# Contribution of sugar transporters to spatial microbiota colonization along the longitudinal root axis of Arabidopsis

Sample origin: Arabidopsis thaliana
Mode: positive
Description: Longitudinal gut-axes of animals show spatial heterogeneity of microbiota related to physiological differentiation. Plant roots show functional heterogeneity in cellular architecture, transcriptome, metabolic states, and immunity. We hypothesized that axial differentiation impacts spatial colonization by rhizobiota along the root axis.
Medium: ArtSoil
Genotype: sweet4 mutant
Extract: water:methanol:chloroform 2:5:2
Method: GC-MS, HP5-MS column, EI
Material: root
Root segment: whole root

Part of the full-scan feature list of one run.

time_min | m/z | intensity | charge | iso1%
23.92 | 386.3 | 1.3e3 | - | -
23.92 | 355.3 | 1.1e4 | - | -
23.92 | 303.3 | 1.1e4 | 1 | 27
23.92 | 99.1 | 9.3e3 | 1 | 13
23.92 | 185.1 | 9.2e3 | - | -
23.92 | 144.1 | 8.7e3 | - | -
23.92 | 245.2 | 8.5e3 | 1 | 27
23.92 | 229.2 | 7.8e3 | 1 | 23
23.92 | 187.1 | 7.7e3 | - | -
23.92 | 115.0 | 7.7e3 | - | -
23.92 | 227.2 | 7.0e3 | - | -
23.92 | 273.2 | 6.6e3 | - | -
23.92 | 110.1 | 6.6e3 | - | -
23.92 | 241.2 | 6.3e3 | - | -
23.92 | 118.0 | 6.3e3 | - | -
23.92 | 274.2 | 6.2e3 | - | -
23.92 | 205.1 | 6.1e3 | - | -
23.92 | 302.3 | 5.9e3 | - | -
23.92 | 288.3 | 5.4e3 | - | -
23.92 | 233.2 | 5.3e3 | - | -
23.92 | 231.2 | 5.2e3 | - | -
23.92 | 195.0 | 5.1e3 | - | -
23.92 | 301.2 | 3.3e3 | - | -
23.92 | 239.1 | 3.2e3 | - | -
23.92 | 484.4 | 3.2e3 | - | -
23.92 | 328.2 | 3.2e3 | - | -
23.92 | 353.3 | 2.8e3 | - | -
23.92 | 188.1 | 2.7e3 | - | -
23.92 | 243.1 | 2.6e3 | - | -
23.92 | 315.2 | 2.5e3 | - | -
23.92 | 167.0 | 2.3e3 | - | -
23.92 | 485.4 | 2.2e3 | - | -
23.92 | 369.3 | 2.2e3 | - | -
23.92 | 154.0 | 2.1e3 | - | -
23.92 | 222.1 | 1.9e3 | - | -
23.92 | 232.1 | 1.9e3 | - | -
23.92 | 152.0 | 1.8e3 | - | -
23.92 | 370.3 | 1.7e3 | - | -
23.92 | 271.1 | 1.4e3 | - | -
23.92 | 136.1 | 7.6e3 | - | -
23.92 | 153.1 | 3.3e3 | - | -
23.92 | 84.1 | 3.3e3 | - | -
23.92 | 211.1 | 3.2e3 | - | -
23.92 | 251.0 | 2.6e3 | - | -
23.92 | 68.0 | 2.4e3 | - | -
23.92 | 242.1 | 2.1e3 | - | -
23.92 | 220.1 | 1.6e3 | - | -
23.92 | 225.0 | 1.4e3 | - | -
23.92 | 240.0 | 1.3e3 | - | -
23.92 | 379.2 | 1.3e3 | - | -
23.93 | 138.1 | 2.3e3 | - | -
23.93 | 285.1 | 1.9e3 | - | -
23.93 | 458.4 | 1.4e3 | - | -
23.93 | 113.9 | 1.4e3 | - | -
24.00 | 215.1 | 2.0e3 | - | -
24.30 | 205.9 | 1.4e3 | - | -
24.34 | 430.0 | 1.6e3 | - | -
24.36 | 222.0 | 1.9e3 | - | -
24.36 | 429.1 | 3.7e3 | - | -
24.36 | 369.0 | 1.3e3 | - | -
24.37 | 221.1 | 6.8e3 | - | -
24.37 | 295.1 | 2.5e3 | - | -
24.41 | 484.4 | 1.8e3 | 1 | 47
24.43 | 97.0 | 3.1e3 | - | -
24.56 | 156.1 | 1.6e3 | - | -
24.66 | 415.0 | 1.5e3 | - | -
24.66 | 451.2 | 3.6e3 | - | -
24.66 | 206.0 | 2.7e3 | - | -
24.66 | 295.1 | 2.3e3 | 1 | 30
24.67 | 221.1 | 6.5e3 | - | -
24.67 | 355.1 | 6.0e3 | 1 | 37
24.67 | 429.1 | 3.9e3 | - | -
24.67 | 143.0 | 2.0e3 | - | -
24.67 | 169.0 | 4.6e3 | - | -
24.67 | 243.1 | 3.7e3 | - | -
24.67 | 189.0 | 2.6e3 | - | -
24.67 | 430.1 | 2.2e3 | - | -
24.67 | 305.1 | 1.6e3 | - | -
24.67 | 155.0 | 1.6e3 | - | -
24.67 | 369.0 | 1.3e3 | 1 | 41
24.67 | 129.0 | 6.4e3 | - | -
24.67 | 437.2 | 6.2e3 | 1 | 37
24.67 | 205.1 | 4.5e3 | - | -
24.67 | 222.0 | 2.1e3 | - | -
24.67 | 272.0 | 1.7e3 | - | -
24.67 | 333.0 | 1.4e3 | - | -
24.68 | 271.1 | 4.3e3 | - | -
24.68 | 319.1 | 2.4e3 | - | -
24.68 | 157.0 | 2.1e3 | - | -
24.68 | 231.0 | 1.7e3 | - | -
24.68 | 452.2 | 1.7e3 | - | -
24.68 | 203.0 | 1.6e3 | - | -
24.68 | 431.0 | 1.4e3 | - | -
24.68 | 257.0 | 2.0e3 | - | -
24.68 | 158.0 | 1.5e3 | - | -
24.68 | 230.0 | 1.4e3 | - | -
24.82 | 111.1 | 1.5e3 | - | -
24.94 | 179.0 | 5.8e3 | - | -
24.94 | 71.1 | 4.7e3 | - | -
24.94 | 219.1 | 5.6e3 | 1 | 27
24.94 | 488.4 | 2.9e3 | 1 | 44
24.94 | 203.0 | 1.7e3 | - | -
24.94 | 85.1 | 3.8e3 | - | -
24.94 | 180.0 | 1.3e3 | - | -
24.94 | 165.9 | 1.3e3 | - | -
24.95 | 238.1 | 3.1e3 | - | -
24.95 | 237.0 | 2.3e3 | - | -
24.95 | 236.1 | 5.7e3 | - | -
24.95 | 97.0 | 3.6e3 | - | -
24.96 | 99.0 | 1.8e3 | - | -
24.96 | 125.0 | 1.5e3 | - | -
25.23 | 158.0 | 1.3e3 | - | -
25.31 | 156.0 | 2.2e3 | - | -
25.45 | 129.0 | 6.2e3 | - | -
25.45 | 385.2 | 1.9e3 | - | -
25.46 | 313.1 | 1.5e3 | - | -
25.47 | 97.0 | 3.3e3 | - | -
25.48 | 145.0 | 2.0e3 | - | -
25.58 | 158.0 | 1.4e3 | - | -
25.68 | 183.1 | 1.2e3 | - | -
25.77 | 165.8 | 1.5e3 | - | -
25.79 | 146.0 | 1.4e3 | - | -
25.82 | 356.0 | 1.8e3 | - | -
25.82 | 295.0 | 1.5e3 | - | -
25.83 | 430.0 | 1.6e3 | - | -
25.84 | 357.0 | 1.8e3 | - | -
25.84 | 222.0 | 1.4e3 | - | -
25.84 | 221.1 | 4.6e3 | - | -
25.84 | 223.0 | 1.3e3 | - | -
25.92 | 316.3 | 6.1e3 | - | -
25.93 | 175.9 | 1.3e3 | - | -
25.94 | 175.1 | 3.2e3 | - | -
26.12 | 97.0 | 2.9e3 | - | -
26.16 | 158.0 | 1.5e3 | - | -
26.30 | 156.0 | 2.2e3 | - | -
26.54 | 576.5 | 2.0e3 | 1 | 56
26.55 | 219.0 | 3.2e3 | - | -
26.55 | 307.0 | 1.4e3 | - | -
26.57 | 206.0 | 1.2e3 | - | -
26.67 | 183.1 | 2.0e3 | - | -
